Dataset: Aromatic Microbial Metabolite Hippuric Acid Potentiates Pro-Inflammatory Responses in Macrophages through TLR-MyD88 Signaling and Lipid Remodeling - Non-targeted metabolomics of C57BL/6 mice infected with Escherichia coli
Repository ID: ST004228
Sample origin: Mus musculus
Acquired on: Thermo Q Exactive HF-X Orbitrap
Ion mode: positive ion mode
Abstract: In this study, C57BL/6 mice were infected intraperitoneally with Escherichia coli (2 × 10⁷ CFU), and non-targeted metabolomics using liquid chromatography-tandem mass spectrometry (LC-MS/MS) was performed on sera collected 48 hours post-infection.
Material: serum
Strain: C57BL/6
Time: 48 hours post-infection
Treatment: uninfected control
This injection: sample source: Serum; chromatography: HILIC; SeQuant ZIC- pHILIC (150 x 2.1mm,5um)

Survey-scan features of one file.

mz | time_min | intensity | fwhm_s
213.1014 | 6.98 | 6.0e5 | 24
301.1513 | 6.98 | 5.6e5 | 8
168.0694 | 6.98 | 5.5e5 | 31
426.1879 | 6.98 | 3.9e5 | 18
119.0859 | 6.98 | 3.3e5 | 16
167.0911 | 6.98 | 3.2e5 | 18
104.0747 | 6.98 | 3.2e5 | 17
416.1858 | 7.00 | 3.5e6 | 16
205.1024 | 7.00 | 2.4e6 | 9
175.0719 | 7.00 | 2.4e6 | 13
522.3567 | 7.00 | 1.9e6 | 4
160.0762 | 7.00 | 9.3e5 | 17
205.0744 | 7.00 | 6.7e5 | 9
205.1069 | 7.00 | 6.6e5 | 13
132.0812 | 7.02 | 7.0e6 | 13
155.0109 | 7.02 | 2.3e6 | 18
130.0655 | 7.02 | 1.6e6 | 16
209.0562 | 7.02 | 9.6e5 | 9
58.0655 | 7.02 | 8.7e5 | 8
497.1349 | 7.02 | 7.6e5 | 12
115.0545 | 7.02 | 7.4e5 | 12
172.0375 | 7.02 | 5.8e5 | 20
283.1270 | 7.02 | 5.5e5 | 7
367.1508 | 7.02 | 4.1e5 | 9
193.0976 | 7.02 | 4.0e5 | 18
51.5245 | 7.02 | 3.9e5 | 16
283.0751 | 7.02 | 3.7e5 | 25
117.0703 | 7.02 | 3.2e5 | 21
180.1024 | 7.02 | 3.1e5 | 13
170.0606 | 7.04 | 3.7e6 | 16
51.2737 | 7.04 | 3.2e6 | 17
51.2741 | 7.04 | 2.4e6 | 17
206.0952 | 7.04 | 2.4e6 | 15
91.0546 | 7.04 | 2.2e6 | 43
189.0683 | 7.04 | 1.0e6 | 13
142.0656 | 7.04 | 9.9e5 | 16
160.0955 | 7.04 | 9.1e5 | 13
98.9845 | 7.04 | 8.3e5 | 25
145.0846 | 7.04 | 8.1e5 | 16
181.0865 | 7.04 | 4.7e5 | 9
163.0758 | 7.04 | 4.2e5 | 42
350.1024 | 7.04 | 3.6e5 | 8
143.0734 | 7.06 | 1.4e6 | 16
155.0456 | 7.06 | 4.7e5 | 16
536.1666 | 7.06 | 4.7e5 | 9
133.0612 | 7.07 | 4.2e6 | 7
214.0998 | 7.07 | 1.8e6 | 33
205.1052 | 7.07 | 9.0e5 | 21
188.0776 | 7.07 | 8.3e5 | 15
304.1759 | 7.07 | 5.1e5 | 8
205.1146 | 7.07 | 4.4e5 | 20
188.0856 | 7.07 | 3.9e5 | 18
249.1855 | 7.07 | 3.4e5 | 54
295.1295 | 7.09 | 6.0e6 | 8
124.1004 | 7.09 | 4.5e6 | 4
214.1024 | 7.09 | 4.1e5 | 35
207.0981 | 7.09 | 3.4e5 | 15
141.1139 | 7.11 | 4.7e6 | 66
114.0666 | 7.11 | 2.2e6 | 6
85.1325 | 7.11 | 1.2e6 | 6
149.1006 | 7.11 | 9.0e5 | 17
74.0239 | 7.11 | 7.6e5 | 13
213.0927 | 7.11 | 6.9e5 | 36
431.1700 | 7.11 | 6.3e5 | 12
137.0813 | 7.11 | 5.8e5 | 17
177.0875 | 7.11 | 4.9e5 | 9
133.0863 | 7.11 | 4.2e5 | 46
176.1140 | 7.11 | 3.6e5 | 15
317.1115 | 7.11 | 3.6e5 | 8
176.1287 | 7.13 | 1.5e6 | 16
228.0831 | 7.13 | 1.4e6 | 18
243.0537 | 7.13 | 1.3e6 | 20
118.0842 | 7.13 | 1.1e6 | 9
115.0546 | 7.13 | 3.3e5 | 7
111.0553 | 7.13 | 3.2e5 | 8
116.0710 | 7.15 | 3.0e6 | 3
196.0974 | 7.15 | 1.1e6 | 12
300.1084 | 7.15 | 4.6e5 | 8
182.0488 | 7.15 | 4.5e5 | 10
217.1552 | 7.15 | 4.3e5 | 19
213.0954 | 7.17 | 1.6e6 | 38
152.0572 | 7.17 | 5.1e5 | 12
126.0666 | 7.17 | 3.4e5 | 22
81.0450 | 7.17 | 3.1e5 | 8
204.1237 | 7.19 | 5.9e6 | 8
127.0506 | 7.19 | 3.8e6 | 8
53.0231 | 7.19 | 2.3e6 | 78
212.0902 | 7.19 | 1.8e6 | 37
212.1031 | 7.19 | 1.2e6 | 15
249.0617 | 7.19 | 8.5e5 | 24
322.1768 | 7.19 | 5.5e5 | 13
258.1092 | 7.19 | 3.3e5 | 11
341.1748 | 7.19 | 3.1e5 | 11
105.0339 | 7.19 | 3.1e5 | 9
84.0811 | 7.20 | 6.1e6 | 8
53.0235 | 7.20 | 1.9e6 | 84
143.0820 | 7.20 | 1.5e6 | 13
195.0885 | 7.20 | 1.3e6 | 38
212.0710 | 7.20 | 5.7e5 | 22
212.1132 | 7.20 | 5.2e5 | 17
212.1016 | 7.22 | 1.8e6 | 75
212.0907 | 7.22 | 1.6e6 | 6
147.0769 | 7.22 | 5.0e5 | 9
496.3406 | 7.24 | 5.7e6 | 7
224.1134 | 7.24 | 9.2e5 | 20
329.1747 | 7.24 | 7.7e5 | 18
289.1400 | 7.24 | 4.0e5 | 7
356.2186 | 7.26 | 5.0e5 | 18
118.0983 | 7.26 | 4.7e5 | 3
117.7142 | 7.26 | 3.8e5 | 6
212.1060 | 7.26 | 3.6e5 | 19
152.0381 | 7.26 | 3.3e5 | 12
115.0506 | 7.28 | 5.0e6 | 12
160.0973 | 7.28 | 3.0e6 | 19
134.1179 | 7.28 | 1.0e6 | 26
162.0765 | 7.28 | 8.1e5 | 8
196.0642 | 7.28 | 8.0e5 | 13
118.4606 | 7.28 | 3.8e5 | 11
64.0161 | 7.28 | 3.7e5 | 25
70.0654 | 7.30 | 7.0e6 | 4
77.0915 | 7.30 | 3.2e6 | 15
159.0657 | 7.30 | 1.8e6 | 8
235.1658 | 7.30 | 1.6e6 | 12
159.1133 | 7.30 | 1.0e6 | 13
123.0971 | 7.30 | 9.9e5 | 16
80.0497 | 7.30 | 7.1e5 | 16
238.0749 | 7.30 | 5.3e5 | 9
386.2027 | 7.30 | 3.5e5 | 6
119.0836 | 7.32 | 1.4e6 | 15
286.1503 | 7.32 | 6.7e5 | 7
272.1345 | 7.32 | 6.4e5 | 6
188.1035 | 7.32 | 5.4e5 | 13
372.1870 | 7.32 | 4.1e5 | 8
118.0841 | 7.34 | 3.0e6 | 8
61.0400 | 7.34 | 3.0e6 | 8
118.0935 | 7.34 | 7.9e5 | 15
109.1015 | 7.34 | 6.3e5 | 8
55.0546 | 7.34 | 4.4e5 | 16
126.0548 | 7.34 | 3.4e5 | 8
140.0686 | 7.35 | 9.9e5 | 13
418.1576 | 7.35 | 9.4e5 | 11
118.0926 | 7.35 | 5.2e5 | 17
123.0557 | 7.35 | 5.2e5 | 7
146.1180 | 7.35 | 4.3e5 | 20
240.1096 | 7.37 | 4.6e6 | 12
250.1403 | 7.37 | 1.3e6 | 7
164.0745 | 7.37 | 1.1e6 | 7
166.0728 | 7.37 | 5.8e5 | 12
162.0506 | 7.37 | 5.1e5 | 12
126.0554 | 7.37 | 4.8e5 | 9
149.0238 | 7.39 | 6.2e6 | 18
117.0679 | 7.39 | 3.2e6 | 15
327.1590 | 7.39 | 3.1e6 | 12
121.0877 | 7.39 | 1.1e6 | 13
194.0485 | 7.39 | 9.1e5 | 15
124.0891 | 7.39 | 8.7e5 | 10
167.0569 | 7.39 | 7.8e5 | 9
147.0478 | 7.39 | 7.5e5 | 10
138.0529 | 7.39 | 6.9e5 | 8
116.4353 | 7.39 | 6.5e5 | 10
134.0581 | 7.39 | 5.3e5 | 10
202.1807 | 7.41 | 4.7e6 | 4
248.1246 | 7.41 | 3.1e6 | 7
120.0811 | 7.41 | 1.1e6 | 9
203.1396 | 7.41 | 1.1e6 | 12
282.1470 | 7.41 | 1.1e6 | 9
237.1482 | 7.41 | 8.5e5 | 9
113.0350 | 7.41 | 8.4e5 | 11
198.0895 | 7.41 | 6.8e5 | 16
333.1729 | 7.41 | 6.5e5 | 8
115.7083 | 7.41 | 6.4e5 | 10
254.1384 | 7.41 | 5.6e5 | 7
72.0446 | 7.41 | 5.6e5 | 7
714.0658 | 7.41 | 4.7e5 | 15
262.1290 | 7.41 | 3.5e5 | 21
212.1214 | 7.41 | 3.5e5 | 22
116.0816 | 7.43 | 2.8e6 | 7
231.1345 | 7.43 | 2.7e6 | 10
116.0617 | 7.43 | 2.5e6 | 6
231.1709 | 7.43 | 3.6e5 | 11
121.0814 | 7.45 | 5.4e6 | 13
75.0758 | 7.45 | 3.2e6 | 12
116.0634 | 7.45 | 1.3e6 | 8
157.0976 | 7.45 | 1.1e6 | 13
98.0604 | 7.45 | 3.9e5 | 15
130.1594 | 7.47 | 5.7e6 | 13
71.0687 | 7.49 | 5.6e5 | 13
183.0440 | 7.49 | 3.9e5 | 11
122.0886 | 7.50 | 4.2e5 | 13
202.0827 | 7.50 | 3.9e5 | 6
146.0816 | 7.52 | 6.0e6 | 6
204.1236 | 7.52 | 5.0e6 | 4
273.1086 | 7.52 | 4.7e6 | 7
115.0507 | 7.52 | 4.0e6 | 6
116.0750 | 7.52 | 2.1e6 | 13
290.1603 | 7.52 | 1.7e6 | 9
116.0819 | 7.52 | 1.3e6 | 6
114.0667 | 7.52 | 9.9e5 | 6
172.1701 | 7.52 | 7.8e5 | 12
326.0875 | 7.52 | 6.0e5 | 8
141.0662 | 7.52 | 5.7e5 | 7
120.0659 | 7.52 | 4.1e5 | 10
336.0538 | 7.52 | 3.9e5 | 17
210.0614 | 7.52 | 3.8e5 | 22
143.0819 | 7.54 | 3.9e6 | 4
715.0654 | 7.54 | 3.3e6 | 20
153.0411 | 7.54 | 2.0e6 | 7
285.0835 | 7.54 | 1.3e6 | 7
187.1083 | 7.54 | 3.4e5 | 4
340.0478 | 7.56 | 7.0e5 | 18
155.0108 | 7.56 | 5.1e5 | 9
190.1442 | 7.56 | 4.9e5 | 10
170.0929 | 7.58 | 6.8e6 | 4
338.0507 | 7.58 | 9.3e5 | 15
177.0439 | 7.58 | 7.8e5 | 16
179.0410 | 7.58 | 7.5e5 | 18
287.0446 | 7.58 | 4.3e5 | 13
283.0505 | 7.58 | 3.8e5 | 24
713.0682 | 7.60 | 4.8e6 | 18
711.0712 | 7.60 | 4.0e6 | 19
59.0607 | 7.60 | 3.0e6 | 88
717.0624 | 7.60 | 2.1e6 | 17
709.0743 | 7.60 | 2.0e6 | 20
719.0593 | 7.60 | 9.8e5 | 17
707.0769 | 7.60 | 5.3e5 | 19
232.1184 | 7.60 | 3.4e5 | 11
285.0475 | 7.62 | 6.7e5 | 12
258.0452 | 7.62 | 3.8e5 | 7
176.9717 | 7.63 | 6.8e5 | 15
162.1203 | 7.63 | 4.8e5 | 4
145.0500 | 7.65 | 8.2e5 | 6
127.0394 | 7.65 | 8.1e5 | 4
111.1172 | 7.65 | 5.6e5 | 55
97.0288 | 7.65 | 5.5e5 | 3
171.1861 | 7.65 | 3.8e5 | 6
198.0977 | 7.67 | 2.5e6 | 6
180.0871 | 7.67 | 2.1e6 | 6
279.1015 | 7.67 | 1.7e6 | 9
85.0287 | 7.67 | 1.7e6 | 13
202.0716 | 7.67 | 9.6e5 | 6
161.5139 | 7.67 | 8.5e5 | 8
313.9837 | 7.67 | 6.8e5 | 19
284.0995 | 7.67 | 5.4e5 | 7
220.1913 | 7.67 | 5.3e5 | 8
199.1698 | 7.67 | 4.9e5 | 17
330.1705 | 7.67 | 4.0e5 | 4
171.0902 | 7.67 | 3.5e5 | 10
203.0532 | 7.69 | 1.4e6 | 7
191.0180 | 7.69 | 1.1e6 | 7
147.0769 | 7.69 | 7.8e5 | 8
126.1030 | 7.69 | 6.1e5 | 4
244.1185 | 7.69 | 5.4e5 | 10
226.1078 | 7.69 | 4.9e5 | 8
102.0917 | 7.71 | 4.2e6 | 15
84.0811 | 7.71 | 2.9e6 | 8
162.1246 | 7.71 | 2.5e6 | 6
162.1052 | 7.71 | 2.4e6 | 10
192.0660 | 7.71 | 2.2e6 | 8
162.1017 | 7.71 | 1.8e6 | 12
162.0997 | 7.71 | 1.7e6 | 15
162.1218 | 7.71 | 1.7e6 | 13
171.1823 | 7.71 | 1.4e6 | 10
171.1615 | 7.71 | 1.3e6 | 11
126.0917 | 7.71 | 8.7e5 | 6
191.0582 | 7.71 | 8.4e5 | 6
327.1589 | 7.71 | 6.1e5 | 15
196.0809 | 7.71 | 5.6e5 | 33
146.0605 | 7.71 | 5.2e5 | 11
230.1029 | 7.71 | 4.9e5 | 19
217.1552 | 7.71 | 4.5e5 | 13
212.1199 | 7.71 | 3.8e5 | 21
224.1287 | 7.73 | 4.7e6 | 64
162.1294 | 7.73 | 4.3e6 | 6
162.1077 | 7.73 | 4.1e6 | 9
172.1666 | 7.73 | 2.6e6 | 12
171.1870 | 7.73 | 2.0e6 | 9
171.1505 | 7.73 | 1.3e6 | 10
337.0646 | 7.73 | 1.1e6 | 4
240.1429 | 7.73 | 9.0e5 | 13
66.1152 | 7.73 | 5.1e5 | 10
155.1071 | 7.73 | 4.9e5 | 11
155.0706 | 7.73 | 4.0e5 | 8
171.1646 | 7.75 | 6.7e6 | 6
171.1728 | 7.75 | 6.2e6 | 9
247.1294 | 7.75 | 6.1e6 | 10
163.1100 | 7.75 | 5.4e6 | 8
171.1750 | 7.75 | 4.5e6 | 11
171.1512 | 7.75 | 1.9e6 | 6
111.1482 | 7.75 | 1.6e6 | 13
114.0665 | 7.75 | 7.7e5 | 13
222.1129 | 7.75 | 7.4e5 | 11
104.1073 | 7.75 | 5.5e5 | 15
191.1112 | 7.75 | 5.2e5 | 7
338.3423 | 7.75 | 5.0e5 | 25
170.1632 | 7.77 | 5.8e6 | 12
103.0393 | 7.77 | 4.4e6 | 13
160.1289 | 7.77 | 1.8e6 | 9
419.1608 | 7.77 | 9.1e5 | 15
171.8224 | 7.77 | 6.8e5 | 16
60.0811 | 7.77 | 5.0e5 | 15
69.1374 | 7.77 | 3.1e5 | 13
204.1236 | 7.78 | 3.9e6 | 6
58.0653 | 7.78 | 2.7e6 | 13
90.0917 | 7.78 | 1.6e6 | 20
162.7147 | 7.78 | 1.3e6 | 11
59.0731 | 7.78 | 1.2e6 | 4
161.5142 | 7.78 | 1.1e6 | 7
170.5200 | 7.78 | 7.1e5 | 11
300.2019 | 7.78 | 7.0e5 | 11
64.1029 | 7.78 | 5.7e5 | 15
149.0601 | 7.78 | 4.9e5 | 10
195.1233 | 7.80 | 3.0e6 | 33
225.1321 | 7.80 | 7.5e5 | 31
160.1443 | 7.80 | 6.3e5 | 10
160.1205 | 7.80 | 5.0e5 | 9
143.1071 | 7.80 | 3.7e5 | 15
64.1024 | 7.80 | 3.6e5 | 11
496.3406 | 7.82 | 3.3e6 | 8
219.1344 | 7.82 | 1.4e6 | 8
247.0584 | 7.82 | 1.2e6 | 9
59.0725 | 7.82 | 5.1e5 | 17
212.0991 | 7.84 | 3.1e6 | 6
121.0651 | 7.84 | 1.9e6 | 11
182.0856 | 7.84 | 1.9e6 | 7
204.0637 | 7.84 | 1.8e6 | 9
393.1696 | 7.84 | 1.8e6 | 12
58.0646 | 7.84 | 1.3e6 | 13
115.0870 | 7.84 | 7.1e5 | 28
269.0401 | 7.84 | 5.6e5 | 8
210.0801 | 7.84 | 5.1e5 | 10
101.0696 | 7.84 | 4.5e5 | 10
228.1963 | 7.84 | 4.4e5 | 12
164.0709 | 7.84 | 4.4e5 | 9
174.0852 | 7.86 | 5.5e6 | 8
191.1055 | 7.86 | 3.4e6 | 10
144.0660 | 7.86 | 3.2e6 | 9
363.1556 | 7.86 | 3.0e6 | 8
130.0679 | 7.86 | 2.4e6 | 9
101.0600 | 7.86 | 1.6e6 | 15
214.0997 | 7.86 | 1.4e6 | 13
183.0789 | 7.86 | 1.2e6 | 10
173.0815 | 7.86 | 1.2e6 | 29
137.0601 | 7.86 | 1.1e6 | 9
250.0516 | 7.86 | 7.4e5 | 32
109.0652 | 7.86 | 6.5e5 | 12
111.0669 | 7.86 | 5.4e5 | 6
218.1109 | 7.86 | 4.2e5 | 20
152.1003 | 7.86 | 3.3e5 | 24
145.1000 | 7.88 | 6.9e6 | 8
122.0815 | 7.88 | 5.9e6 | 16
95.0494 | 7.88 | 4.3e6 | 11
118.0654 | 7.88 | 2.4e6 | 11
276.1447 | 7.88 | 1.5e6 | 8
160.1456 | 7.88 | 6.7e5 | 8
373.1828 | 7.88 | 6.4e5 | 7
160.0974 | 7.88 | 5.4e5 | 11
420.2136 | 7.88 | 4.7e5 | 6
150.0765 | 7.88 | 3.5e5 | 11
399.2512 | 7.88 | 3.3e5 | 12
88.0760 | 7.90 | 4.0e6 | 55
160.1298 | 7.90 | 2.8e6 | 7
162.1372 | 7.90 | 1.5e6 | 13
127.0764 | 7.90 | 1.4e6 | 8
156.0746 | 7.90 | 1.0e6 | 10
98.0780 | 7.90 | 8.7e5 | 9
260.0590 | 7.90 | 5.6e5 | 12
87.0444 | 7.90 | 5.4e5 | 17
144.0967 | 7.90 | 4.8e5 | 7
155.1071 | 7.90 | 4.2e5 | 18
107.0494 | 7.90 | 4.0e5 | 15
285.1452 | 7.90 | 3.7e5 | 10
103.0869 | 7.90 | 3.2e5 | 16
148.0972 | 7.92 | 3.1e6 | 16
144.1024 | 7.92 | 2.6e6 | 10
223.1082 | 7.92 | 5.4e5 | 8
220.0822 | 7.92 | 4.4e5 | 13
340.1259 | 7.92 | 4.2e5 | 8
146.1214 | 7.92 | 4.0e5 | 8
212.1018 | 7.93 | 1.5e6 | 20
109.1015 | 7.93 | 8.7e5 | 29
188.0357 | 7.93 | 6.1e5 | 8
222.1130 | 7.93 | 3.9e5 | 21
212.1216 | 7.93 | 3.8e5 | 19
212.1127 | 7.93 | 3.6e5 | 6
114.0917 | 7.95 | 4.7e6 | 29
190.1079 | 7.95 | 4.2e6 | 34
256.0821 | 7.95 | 2.6e6 | 11
124.0397 | 7.95 | 1.9e6 | 11
255.1345 | 7.95 | 1.7e6 | 10
134.0816 | 7.95 | 1.7e6 | 12
149.0271 | 7.95 | 1.3e6 | 9
172.0676 | 7.95 | 8.1e5 | 10
276.1964 | 7.95 | 7.1e5 | 33
212.0722 | 7.95 | 3.5e5 | 14
88.0760 | 7.97 | 4.6e6 | 16
181.0338 | 7.97 | 4.1e6 | 10
194.1181 | 7.97 | 1.9e6 | 46
217.1552 | 7.97 | 3.3e5 | 8
282.1202 | 7.99 | 4.2e6 | 15
172.1728 | 7.99 | 3.4e6 | 6
